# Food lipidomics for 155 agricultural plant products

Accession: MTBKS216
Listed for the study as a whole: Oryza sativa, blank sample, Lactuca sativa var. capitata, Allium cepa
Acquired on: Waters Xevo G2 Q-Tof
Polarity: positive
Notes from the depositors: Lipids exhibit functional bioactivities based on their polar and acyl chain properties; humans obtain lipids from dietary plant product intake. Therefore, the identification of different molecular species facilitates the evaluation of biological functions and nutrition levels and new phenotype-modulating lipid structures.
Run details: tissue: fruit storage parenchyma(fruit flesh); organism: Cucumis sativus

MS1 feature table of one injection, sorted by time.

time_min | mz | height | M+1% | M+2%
10.85 | 170.157 | 3.8e2 | - | -
10.86 | 199.166 | 3.9e2 | - | -
10.86 | 718.537 | 3.7e2 | - | -
10.86 | 207.164 | 4.7e2 | - | -
10.87 | 712.493 | 5.9e2 | - | -
10.87 | 392.281 | 5.9e2 | - | -
10.88 | 147.933 | 1.0e3 | - | -
10.88 | 167.033 | 3.6e2 | - | -
10.88 | 199.173 | 5.9e2 | - | -
10.88 | 158.153 | 3.7e2 | - | -
10.89 | 111.093 | 7.9e2 | - | -
10.89 | 301.223 | 5.1e2 | - | -
10.89 | 190.958 | 1.1e3 | - | -
10.89 | 129.106 | 6.0e2 | - | -
10.89 | 279.156 | 4.6e2 | - | -
10.89 | 156.142 | 3.3e2 | - | -
10.90 | 151.123 | 6.0e2 | - | -
10.90 | 301.208 | 5.3e2 | - | -
10.90 | 871.563 | 4.8e2 | - | -
10.90 | 185.120 | 3.6e2 | - | -
10.90 | 427.378 | 5.3e2 | - | -
10.90 | 392.289 | 5.2e2 | - | -
10.90 | 713.494 | 3.3e2 | - | -
10.91 | 301.212 | 5.5e2 | - | -
10.91 | 690.504 | 5.5e2 | 48 | -
10.91 | 156.137 | 3.6e2 | - | -
10.92 | 199.169 | 7.6e2 | - | -
10.92 | 139.120 | 5.2e2 | - | -
10.93 | 950.903 | 3.9e2 | - | -
10.93 | 871.565 | 3.9e2 | - | -
10.93 | 338.341 | 4.4e2 | - | -
10.94 | 125.105 | 6.4e2 | - | -
10.94 | 712.495 | 5.5e2 | 50 | -
10.94 | 219.178 | 5.4e2 | - | -
10.94 | 156.140 | 3.5e2 | - | -
10.94 | 170.134 | 1.2e3 | - | -
10.94 | 450.361 | 4.5e2 | - | -
10.94 | 690.509 | 6.1e2 | - | -
10.94 | 170.153 | 3.8e2 | - | -
10.94 | 171.135 | 3.2e2 | - | -
10.95 | 279.160 | 5.0e2 | - | -
10.96 | 688.497 | 6.8e2 | - | -
10.96 | 167.036 | 5.4e2 | - | -
10.97 | 301.221 | 4.8e2 | - | -
10.97 | 710.473 | 3.4e2 | - | -
10.97 | 712.499 | 4.8e2 | - | -
10.97 | 151.128 | 5.3e2 | - | -
10.97 | 714.489 | 4.5e2 | - | -
10.97 | 689.488 | 4.2e2 | - | -
10.98 | 171.152 | 4.8e2 | - | -
10.98 | 689.502 | 3.7e2 | - | -
10.99 | 158.158 | 5.8e2 | - | -
10.99 | 712.516 | 3.5e2 | - | -
10.99 | 171.139 | 4.6e2 | - | -
11.00 | 147.933 | 1.1e3 | - | -
11.00 | 914.866 | 3.8e2 | - | -
11.01 | 149.022 | 1.1e3 | - | -
11.01 | 690.514 | 5.9e2 | - | -
11.01 | 758.565 | 6.0e2 | - | -
11.02 | 190.961 | 1.0e3 | - | -
11.02 | 712.507 | 5.3e2 | - | -
11.02 | 450.356 | 3.9e2 | - | -
11.03 | 149.932 | 1.1e3 | - | -
11.03 | 301.217 | 8.9e2 | - | -
11.03 | 392.291 | 8.1e2 | - | -
11.03 | 688.490 | 5.8e2 | - | -
11.04 | 129.104 | 5.3e2 | - | -
11.04 | 167.036 | 3.8e2 | - | -
11.05 | 207.159 | 4.3e2 | - | -
11.06 | 756.554 | 6.3e2 | - | -
11.06 | 780.557 | 5.2e2 | - | -
11.06 | 436.343 | 3.3e2 | - | -
11.06 | 690.503 | 7.4e2 | - | -
11.07 | 171.152 | 5.5e2 | - | -
11.07 | 155.117 | 6.2e2 | - | -
11.07 | 167.032 | 3.6e2 | - | -
11.07 | 157.134 | 3.5e2 | - | -
11.09 | 427.376 | 6.9e2 | - | -
11.10 | 183.151 | 7.1e2 | - | -
11.10 | 114.094 | 5.7e2 | - | -
11.10 | 156.142 | 4.4e2 | - | -
11.11 | 125.108 | 8.0e2 | - | -
11.11 | 712.475 | 5.0e2 | - | -
11.11 | 184.169 | 6.8e2 | - | -
11.11 | 279.161 | 4.1e2 | - | -
11.12 | 137.108 | 5.8e2 | - | -
11.12 | 167.035 | 4.1e2 | - | -
11.13 | 450.359 | 5.5e2 | - | -
11.13 | 114.091 | 5.5e2 | - | -
11.13 | 714.512 | 5.3e2 | - | -
11.13 | 158.153 | 4.3e2 | - | -
11.13 | 427.384 | 7.5e2 | - | -
11.13 | 301.221 | 5.6e2 | - | -
11.13 | 756.562 | 3.5e2 | - | -
11.13 | 199.173 | 3.4e2 | - | -
11.14 | 170.124 | 7.0e2 | - | -
11.14 | 151.112 | 4.5e2 | - | -
11.15 | 207.159 | 3.9e2 | - | -
11.15 | 190.959 | 1.3e3 | - | -
11.16 | 871.575 | 3.6e2 | - | -
